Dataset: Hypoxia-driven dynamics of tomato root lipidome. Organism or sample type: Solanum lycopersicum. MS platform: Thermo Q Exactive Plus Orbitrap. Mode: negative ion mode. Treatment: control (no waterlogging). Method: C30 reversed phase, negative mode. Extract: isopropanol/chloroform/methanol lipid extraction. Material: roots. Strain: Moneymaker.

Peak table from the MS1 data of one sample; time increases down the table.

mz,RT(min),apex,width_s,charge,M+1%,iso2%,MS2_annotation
118.923,3.54,6.0e5,7,-,-,-,
142.928,3.66,7.8e5,33,-,-,-,
113.925,3.72,6.8e5,23,-,-,-,
133.922,3.72,5.0e5,53,-,-,-,
100.932,3.73,2.8e6,23,-,-,-,
149.936,3.73,7.4e5,16,-,-,-,
118.923,3.73,6.9e5,11,-,-,-,
117.935,3.83,5.4e5,66,-,-,-,
271.228,3.88,9.3e5,24,-,-,-,
113.925,4.01,5.6e5,8,-,-,-,
142.928,4.05,7.0e5,27,-,-,-,
100.932,4.06,2.4e6,24,-,-,-,
149.936,4.06,7.1e5,47,-,-,-,
113.925,4.08,6.5e5,19,-,-,-,
118.923,4.08,6.0e5,6,-,-,-,
133.922,4.21,5.3e5,18,-,-,-,
118.923,4.31,6.1e5,6,-,-,-,
113.925,4.38,5.7e5,6,-,-,-,
100.932,4.40,2.5e6,5,-,-,-,
113.925,4.51,6.3e5,6,-,-,-,
118.923,4.52,6.6e5,14,-,-,-,
115.919,4.63,1.5e7,288,1,0,-,
116.927,4.63,6.9e6,59,-,-,-,
100.932,4.63,3.1e6,11,-,-,-,
113.925,4.63,7.6e5,10,-,-,-,
118.923,4.63,7.0e5,6,-,-,-,
133.922,4.63,5.3e5,30,-,-,-,
142.928,4.64,7.5e5,27,-,-,-,
118.923,4.67,5.3e5,5,-,-,-,
100.932,4.84,2.8e6,9,-,-,-,
113.925,4.84,7.5e5,12,-,-,-,
149.936,4.85,6.5e5,18,-,-,-,
118.923,4.85,5.6e5,7,-,-,-,
158.974,4.88,1.4e7,25,1,3,1,
100.932,4.88,2.9e6,4,-,-,-,
159.974,4.88,1.6e6,25,1,8,-,
156.980,4.88,7.4e5,25,-,-,-,
134.893,4.88,5.7e5,11,-,-,-,
424.156,4.94,1.0e6,22,1,29,6,
226.978,4.94,5.2e5,26,-,-,-,
118.923,4.94,4.7e5,6,-,-,-,
149.936,4.97,5.9e5,4,-,-,-,
113.925,5.03,6.8e5,23,-,-,-,
100.932,5.11,2.8e6,6,-,-,-,
118.923,5.11,6.5e5,15,-,-,-,
100.932,5.17,3.0e6,2,-,-,-,
117.935,5.17,7.0e5,134,-,-,-,
134.893,5.17,4.8e5,5,-,-,-,
142.928,5.18,7.2e5,35,-,-,-,
149.936,5.18,6.6e5,14,-,-,-,
149.936,5.30,6.3e5,69,-,-,-,
113.925,5.34,5.7e5,5,-,-,-,
100.932,5.37,2.3e6,8,-,-,-,
118.923,5.50,6.1e5,19,-,-,-,
113.925,5.50,5.5e5,10,-,-,-,
142.928,5.51,6.7e5,29,-,-,-,
118.923,5.59,5.6e5,6,-,-,-,
100.932,5.66,2.4e6,17,-,-,-,
113.925,5.66,6.3e5,12,-,-,-,
116.927,5.67,6.0e6,33,-,-,-,
118.923,5.67,5.7e5,5,-,-,-,
113.925,5.86,5.4e5,9,-,-,-,
118.923,5.86,4.9e5,3,-,-,-,
100.932,5.90,2.1e6,5,-,-,-,
113.925,6.04,5.6e5,15,-,-,-,
355.158,6.15,9.4e5,19,1,16,3,
400.156,6.16,1.6e6,20,1,24,-,
158.974,6.17,1.4e7,24,1,3,1,
159.975,6.17,1.6e6,24,1,10,-,
156.980,6.17,6.9e5,24,-,-,-,
226.978,6.19,6.5e5,26,-,-,-,
118.923,6.30,4.8e5,4,-,-,-,
113.925,6.33,5.6e5,11,-,-,-,
100.932,6.35,2.4e6,19,-,-,-,
118.923,6.35,5.3e5,5,-,-,-,
113.925,6.41,5.6e5,11,-,-,-,
426.172,6.44,9.9e5,18,1,30,5,
149.936,6.44,5.5e5,12,-,-,-,
100.932,6.56,2.3e6,2,-,-,-,
113.925,6.56,5.2e5,2,-,-,-,
118.923,6.65,6.4e5,21,-,-,-,
508.341,6.65,5.2e5,9,1,32,6,LPE 20:0; C25H52NO7P [M-H]-
113.925,6.70,6.1e5,30,-,-,-,
118.923,6.79,5.5e5,10,-,-,-,
100.932,6.84,2.6e6,23,-,-,-,
149.936,6.84,5.4e5,11,1,4,-,
149.936,6.93,5.3e5,6,-,-,-,
226.978,6.96,6.1e5,22,-,-,-,
100.932,6.97,2.7e6,12,-,-,-,
149.936,7.05,5.2e5,21,-,-,-,
118.923,7.06,5.6e5,14,-,-,-,
113.925,7.15,5.8e5,12,-,-,-,
118.923,7.32,6.3e5,5,-,-,-,
149.936,7.34,4.8e5,5,-,-,-,
100.932,7.39,2.8e6,9,-,-,-,
117.935,7.39,7.5e5,44,-,-,-,
118.923,7.39,5.6e5,2,-,-,-,
100.932,7.43,2.5e6,3,-,-,-,
133.922,7.43,5.0e5,67,-,-,-,
142.928,7.53,7.0e5,137,1,2,5,
133.922,7.53,5.9e5,3,-,-,-,
149.936,7.53,4.8e5,7,1,3,-,
116.927,7.54,7.1e6,155,1,0,1,
100.932,7.54,3.1e6,23,-,-,-,
117.935,7.54,8.0e5,12,-,-,-,
113.925,7.54,7.1e5,19,-,-,-,
133.922,7.56,5.2e5,2,-,-,-,
118.923,7.64,5.6e5,17,-,-,-,
149.936,7.64,5.0e5,22,-,-,-,
117.935,7.67,7.3e5,6,-,-,-,
117.935,7.78,6.4e5,5,-,-,-,
118.923,7.85,5.4e5,18,-,-,-,
113.925,7.87,5.4e5,6,-,-,-,
100.932,7.92,2.7e6,4,-,-,-,
117.935,7.92,6.7e5,10,-,-,-,
133.922,7.92,4.7e5,5,-,-,-,
212.910,7.93,1.5e6,336,-,-,-,
117.935,8.03,6.7e5,7,-,-,-,
113.925,8.20,5.1e5,11,-,-,-,
258.901,8.23,1.3e6,337,-,-,-,
226.978,8.23,7.1e5,15,1,5,-,
134.893,8.28,5.5e5,8,-,-,-,
158.974,8.30,1.3e7,25,-,-,-,
159.975,8.30,1.5e6,25,1,10,1,
113.925,8.30,5.5e5,8,-,-,-,
100.932,8.31,2.4e6,20,-,-,-,
117.935,8.31,7.2e5,16,-,-,-,
156.980,8.31,6.8e5,35,1,5,14,
258.901,8.62,1.1e6,29,-,-,-,
113.925,8.62,5.0e5,13,-,-,-,
536.372,8.74,2.7e6,8,1,28,5,
736.492,8.75,6.8e5,6,1,48,11,C41H72NO8P [M-H]-
409.311,8.78,3.0e6,7,1,30,5,
117.935,8.78,6.3e5,55,-,-,-,
100.932,8.95,2.2e6,46,-,-,-,
113.925,9.00,4.7e5,8,-,-,-,
226.978,9.01,8.1e5,45,1,4,-,
113.987,9.01,5.2e5,39,-,-,-,
158.974,9.15,1.0e7,14,-,-,-,
791.495,9.28,9.4e5,5,1,48,15,
803.197,9.34,6.1e5,4,1,74,59,
823.532,9.49,2.7e6,15,1,27,-,
822.529,9.51,5.5e6,15,-,-,-,PC 36:6; C44H76NO8P [M+HCOO]-
981.579,9.57,2.7e6,6,1,58,20,
855.503,9.59,1.1e6,7,1,48,14,PI 36:5; C45H77O13P [M-H]-
738.508,9.68,1.4e6,6,1,46,13,C41H74NO8P [M-H]-
550.388,9.70,6.9e5,8,1,31,6,LPE 23:0; C28H58NO7P [M-H]-
134.893,9.71,4.8e5,7,-,-,-,
258.901,9.72,6.5e5,9,-,-,-,
734.477,9.86,4.9e6,7,1,46,12,PE 36:6; C41H70NO8P [M-H]-
355.322,9.88,9.8e5,10,1,25,4,
100.932,10.02,2.0e6,22,-,-,-,
116.919,10.02,1.1e6,46,-,-,-,
767.487,10.02,8.0e5,5,1,42,14,PG 36:5; C42H73O10P [M-H]-
258.901,10.02,6.4e5,25,-,-,-,
212.910,10.03,1.3e6,42,-,-,-,
226.978,10.03,7.8e5,25,-,-,-,
113.987,10.13,5.1e5,25,-,-,-,
798.529,10.13,4.9e5,17,1,52,16,
158.974,10.22,8.9e6,29,-,-,-,
100.932,10.41,5.2e5,10,-,-,-,
824.545,10.53,1.3e7,16,1,50,14,PC 36:5; C44H78NO8P [M+HCOO]-
786.529,10.53,5.4e5,18,1,47,13,
819.528,10.60,3.6e6,6,1,51,14,
100.932,10.60,5.6e5,3,-,-,-,
831.503,10.61,5.1e6,6,1,47,-,
857.518,10.61,1.3e6,8,1,51,15,
833.509,10.63,7.3e5,6,-,-,-,
877.215,10.63,6.5e5,6,1,79,69,
693.450,10.71,6.3e5,9,1,44,11,PA 36:5; C39H67O8P [M-H]-
564.403,10.72,1.2e6,6,1,30,5,
100.932,10.72,9.4e5,14,-,-,-,
808.513,10.74,5.9e5,6,1,49,13,
736.492,10.97,1.5e7,16,1,46,12,PE 36:5; C41H72NO8P [M-H]-
743.487,11.09,2.2e6,10,1,44,11,PG 34:3; C40H73O10P [M-H]-
158.974,11.13,1.0e7,6,-,-,-,
100.932,11.14,1.5e6,16,-,-,-,
159.974,11.19,1.1e6,29,-,-,-,
158.974,11.21,9.8e6,19,-,-,-,
826.530,11.21,1.3e6,11,1,46,14,
873.522,11.21,1.3e6,16,1,33,9,
775.532,11.21,5.5e5,17,1,42,16,
156.980,11.21,5.4e5,30,1,4,-,
758.542,11.23,1.3e7,10,1,45,12,C41H76NO11-
872.519,11.23,2.0e6,16,-,-,-,
712.534,11.23,7.1e5,10,1,46,13,
845.518,11.26,1.5e6,9,1,46,14,PI 35:3; C44H79O13P [M-H]-
113.987,11.33,4.7e5,6,-,-,-,
116.927,11.34,4.1e6,26,-,-,-,
686.477,11.34,6.7e5,12,1,38,9,
117.935,11.34,5.3e5,12,-,-,-,
145.922,11.38,7.9e5,13,1,10,-,
132.922,11.40,2.6e6,26,-,-,-,
116.919,11.40,9.0e5,25,1,9,-,
115.919,11.40,7.9e6,26,1,0,3,
144.922,11.40,6.9e6,14,1,1,2,
100.932,11.40,1.7e6,9,-,-,-,
212.910,11.40,1.1e6,9,-,-,-,
189.920,11.40,6.7e5,13,1,1,4,
226.978,11.40,6.2e5,8,1,6,-,
112.984,11.44,2.3e7,14,1,2,-,
788.545,11.68,1.0e6,16,1,45,14,PC 33:2; C41H78NO8P [M+HCOO]-
116.927,11.68,5.7e5,1,-,-,-,
826.560,11.70,1.6e7,17,1,50,14,
800.545,11.70,4.6e6,16,1,48,13,PC 34:3; C42H78NO8P [M+HCOO]-
757.502,11.71,1.0e6,7,1,51,-,
833.518,11.75,1.1e7,7,1,47,14,PI 34:2; C43H79O13P [M-H]-
821.542,11.77,9.5e5,7,1,46,14,
742.548,11.79,4.8e5,7,1,48,11,C41H76NO10-
695.466,11.87,8.9e5,16,1,40,-,PA 36:4; C39H69O8P [M-H]-
810.529,11.87,8.0e5,7,1,52,13,
100.932,11.87,5.4e5,12,-,-,-,
772.558,11.93,2.2e6,7,1,47,13,C42H78NO11-
859.534,11.96,4.8e5,9,1,47,14,PI 36:3; C45H81O13P [M-H]-
383.353,11.99,1.2e6,13,1,25,-,
951.234,12.06,5.7e5,5,1,79,80,
738.508,12.21,1.6e7,16,1,46,12,PE 36:4; C41H74NO8P [M-H]-
712.492,12.23,7.1e6,15,1,43,11,PE 34:3; C39H72NO8P [M-H]-
745.502,12.25,6.0e6,8,1,45,12,PG 34:2; C40H75O10P [M-H]-
782.638,12.29,4.9e5,8,1,49,13,
840.576,12.34,1.1e6,8,1,52,15,
814.560,12.41,2.7e6,12,1,46,13,PC 35:3; C43H80NO8P [M+HCOO]-
847.534,12.44,3.8e6,8,1,48,15,PI 35:2; C44H81O13P [M-H]-
700.492,12.49,1.0e6,7,1,40,10,PE 33:2; C38H72NO8P [M-H]-
112.984,12.67,2.2e7,31,-,-,-,
158.974,12.67,7.4e6,19,1,3,1,
144.922,12.67,4.1e6,30,-,-,-,
116.927,12.67,3.0e6,29,-,-,-,
740.546,12.67,2.2e6,7,1,41,10,
159.974,12.67,8.4e5,19,1,9,-,
116.919,12.67,6.0e5,13,-,-,-,
212.910,12.67,5.1e5,15,-,-,-,
145.922,12.67,4.8e5,30,1,11,-,
100.932,12.69,1.1e6,30,-,-,-,
115.919,12.70,5.1e6,31,1,0,6,
132.922,12.70,1.8e6,31,-,-,-,
752.523,12.73,5.4e5,13,1,43,11,PE 37:4; C42H76NO8P [M-H]-
726.508,12.76,1.4e6,16,1,47,12,C40H74NO8P [M-H]-
759.518,12.96,1.6e6,18,1,42,12,PG 35:2; C41H77O10P [M-H]-
802.560,12.97,1.6e7,14,1,47,13,
823.558,13.03,7.5e5,14,1,49,18,
961.610,13.08,7.6e5,7,1,54,19,
158.974,13.13,2.2e6,3,-,-,-,
786.529,13.13,8.5e5,8,1,47,13,
828.576,13.15,4.7e6,12,1,50,14,
575.538,13.22,8.1e6,12,1,36,8,
643.526,13.22,2.4e6,14,1,39,9,
835.534,13.24,7.6e5,8,1,53,14,PI 34:1; C43H81O13P [M-H]-
574.532,13.24,5.2e5,12,-,-,-,
671.466,13.27,1.1e6,15,1,41,9,
689.516,13.27,7.5e5,7,1,52,15,
100.932,13.33,5.2e5,10,-,-,-,
100.932,13.46,5.2e5,8,-,-,-,
721.502,13.51,1.4e6,7,-,-,-,PG 32:0; C38H75O10P [M-H]-
722.506,13.53,6.0e5,7,1,27,5,
714.508,13.55,2.2e7,15,1,43,10,PE 34:2; C39H74NO8P [M-H]-
747.518,13.68,7.3e5,14,-,-,-,PG 34:1; C40H77O10P [M-H]-
816.576,13.70,5.8e6,11,1,49,14,PC 35:2; C43H82NO8P [M+HCOO]-
740.524,13.70,2.6e6,11,1,46,12,PE 36:3; C41H76NO8P [M-H]-
828.576,13.78,7.1e5,14,1,48,15,
861.550,13.78,5.5e5,7,1,48,13,PI 36:2; C45H83O13P [M-H]-
842.592,13.92,1.1e6,11,1,52,15,
709.552,13.97,1.4e6,8,1,40,10,
115.919,14.08,4.2e6,25,-,-,-,
735.518,14.23,6.0e5,16,1,42,10,PG 33:0; C39H77O10P [M-H]-
728.524,14.26,8.5e6,14,1,44,11,PE 35:2; C40H76NO8P [M-H]-
740.524,14.33,1.0e6,8,1,47,12,PE 36:3; C41H76NO8P [M-H]-
115.919,14.35,2.9e6,15,-,-,-,
754.540,14.44,5.2e5,9,1,48,-,PE 37:3; C42H78NO8P [M-H]-
804.576,14.55,4.5e6,12,1,46,14,
433.368,14.75,5.6e6,12,1,30,5,C28H49O3-
830.592,14.75,2.8e6,12,1,50,13,PC 36:2; C44H84NO8P [M+HCOO]-
547.362,14.81,7.0e5,17,1,34,6,
115.919,14.82,3.2e6,21,-,-,-,
113.987,14.86,5.5e5,30,-,-,-,
100.932,14.90,1.1e6,8,-,-,-,
226.978,14.90,6.6e5,11,1,5,-,
158.974,14.91,6.4e6,12,1,3,3,
115.919,14.91,5.8e6,9,1,0,6,
144.922,14.91,4.6e6,12,1,1,1,
116.927,14.91,2.9e6,13,-,-,-,
132.922,14.91,1.9e6,13,-,-,-,
212.910,14.91,8.1e5,9,-,-,-,
159.975,14.91,7.5e5,11,1,9,-,
116.919,14.91,6.6e5,11,1,8,12,
145.922,14.93,5.2e5,11,1,11,-,
716.524,15.12,1.9e6,13,1,42,-,PE 34:1; C39H76NO8P [M-H]-
830.592,15.15,3.7e6,13,1,49,14,PC 36:2; C44H84NO8P [M+HCOO]-
818.592,15.32,1.4e6,14,1,50,13,
742.540,15.33,5.9e5,25,1,42,12,
248.960,15.38,5.7e5,13,1,5,-,
158.974,15.48,7.3e6,25,-,-,-,
159.975,15.48,8.5e5,25,-,-,-,
115.919,15.49,5.0e6,25,1,0,-,
100.932,15.49,1.1e6,29,-,-,-,
226.978,15.52,6.3e5,12,1,5,-,
113.988,15.52,5.1e5,5,-,-,-,
112.984,15.55,2.4e7,109,-,-,-,
145.922,15.55,4.9e5,25,-,-,-,
113.988,15.60,5.3e5,21,-,-,-,
742.540,15.71,4.9e6,13,1,46,-,
744.546,15.74,5.8e5,12,1,18,-,
730.540,15.89,9.1e5,10,1,47,11,PE 35:1; C40H78NO8P [M-H]-
113.988,16.09,5.6e5,16,-,-,-,
117.935,16.13,5.2e5,25,-,-,-,
117.935,16.21,5.9e5,10,-,-,-,
814.561,16.23,8.4e5,14,1,48,14,C44H82NO10P [M-H]-
100.932,16.24,1.6e6,4,-,-,-,
117.935,16.35,6.4e5,24,-,-,-,
258.901,16.35,5.7e5,33,-,-,-,
145.922,16.41,8.3e5,58,1,12,1,
100.932,16.43,1.8e6,14,-,-,-,
189.920,16.43,5.1e5,123,-,-,-,
471.384,16.50,5.6e5,10,1,37,7,
768.555,16.59,9.7e5,11,1,51,13,PE 38:3; C43H80NO8P [M-H]-
113.987,16.73,5.7e5,16,-,-,-,
832.608,16.79,1.3e6,12,1,51,15,
860.647,16.97,7.7e5,18,-,-,-,C47H90NO12-
134.893,16.98,6.0e5,8,-,-,-,
134.893,17.05,6.1e5,7,-,-,-,
100.932,17.17,1.5e6,16,-,-,-,
158.974,17.18,9.1e6,99,-,-,-,
840.576,17.18,6.0e5,13,-,-,-,C46H84NO10P [M-H]-
258.901,17.19,4.9e5,28,-,-,-,
117.935,17.25,6.2e5,30,-,-,-,
113.987,17.33,5.9e5,8,-,-,-,
858.623,17.44,7.8e5,13,1,52,16,PC 38:2; C46H88NO8P [M+HCOO]-
113.987,17.54,5.7e5,8,-,-,-,
117.935,17.63,5.5e5,30,-,-,-,
651.536,17.67,9.6e5,9,1,47,13,
226.978,17.70,1.2e6,49,1,5,-,
258.901,17.79,6.4e5,23,-,-,-,
134.893,17.81,5.5e5,14,-,-,-,
117.935,17.85,5.2e5,10,-,-,-,
842.636,17.88,6.1e5,10,1,45,17,C47H88NO11-
113.987,17.88,6.0e5,27,-,-,-,
770.571,18.01,3.1e6,11,1,48,12,
100.932,18.14,1.6e6,20,-,-,-,
144.922,18.18,6.9e6,95,-,-,-,
100.932,18.18,1.7e6,4,-,-,-,
117.935,18.18,6.1e5,18,-,-,-,
212.910,18.19,1.6e6,94,-,-,-,
116.919,18.19,9.5e5,95,-,-,-,
115.919,18.21,8.1e6,95,1,0,7,
132.922,18.21,2.8e6,96,-,-,-,
145.922,18.21,8.2e5,93,-,-,-,
766.581,18.30,9.0e5,11,1,46,12,
113.988,18.30,5.4e5,19,-,-,-,
698.594,18.36,6.6e5,11,1,46,15,C41H80NO7-
117.935,18.42,5.3e5,8,-,-,-,
113.987,18.45,5.5e5,4,-,-,-,
117.935,18.45,4.8e5,4,-,-,-,
842.592,18.49,1.5e6,13,1,51,15,C46H86NO10P [M-H]-
112.984,18.55,2.9e7,292,1,2,-,
117.935,18.59,5.3e5,9,-,-,-,
113.987,18.74,5.7e5,6,-,-,-,
226.978,18.75,1.2e6,66,-,-,-,
117.935,18.77,5.3e5,17,-,-,-,
796.586,18.89,1.8e6,11,1,46,-,PE 40:3; C45H84NO8P [M-H]-
113.987,18.89,6.0e5,6,-,-,-,
113.987,18.98,6.0e5,26,-,-,-,
117.935,18.98,5.6e5,4,-,-,-,
116.927,19.02,4.5e6,96,-,-,-,
117.935,19.02,6.8e5,34,-,-,-,
784.586,19.16,1.4e6,10,1,49,13,PE 39:2; C44H84NO8P [M-H]-
158.974,19.24,9.1e6,51,-,-,-,
750.587,19.24,1.9e6,9,1,48,12,
796.577,19.24,8.0e5,9,1,62,23,
682.599,19.26,2.1e6,8,1,45,11,
888.678,19.29,9.8e5,17,1,53,18,C49H94NO12-
100.932,19.36,1.7e6,85,-,-,-,
158.974,19.39,1.0e7,20,1,3,3,
159.975,19.39,1.2e6,96,-,-,-,
156.980,19.39,5.2e5,96,-,-,-,
113.988,19.41,5.2e5,8,-,-,-,
113.988,19.55,6.0e5,6,-,-,-,
856.607,19.60,4.8e5,13,1,53,-,C47H88NO10P [M-H]-
886.654,19.70,1.6e6,10,1,51,18,PC 40:2; C48H92NO8P [M+HCOO]-
113.987,19.70,5.9e5,16,-,-,-,
117.935,19.89,6.5e5,15,-,-,-,
113.987,19.89,5.8e5,16,-,-,-,
158.974,19.94,9.5e6,28,1,3,1,
115.919,19.94,8.0e6,27,1,1,7,
144.922,19.94,6.9e6,26,-,-,-,
132.922,19.94,2.7e6,26,-,-,-,
100.932,19.94,2.0e6,24,-,-,-,
212.910,19.94,1.5e6,25,-,-,-,
159.975,19.94,1.1e6,28,1,10,-,
116.919,19.94,9.1e5,26,-,-,-,
145.922,19.94,7.7e5,27,-,-,-,
156.980,19.95,5.0e5,28,-,-,-,
810.601,20.05,9.2e5,8,1,50,15,PE 41:3; C46H86NO8P [M-H]-
117.935,20.13,6.2e5,8,-,-,-,
870.668,20.18,5.8e5,9,1,55,17,C49H92NO11-
113.987,20.19,5.3e5,8,-,-,-,
557.494,20.23,5.9e5,9,1,40,10,
798.602,20.30,4.4e6,11,1,50,14,PE 40:2; C45H86NO8P [M-H]-
113.987,20.41,5.3e5,12,-,-,-,
764.602,20.45,9.8e5,8,1,50,13,
696.615,20.45,9.3e5,9,1,47,13,
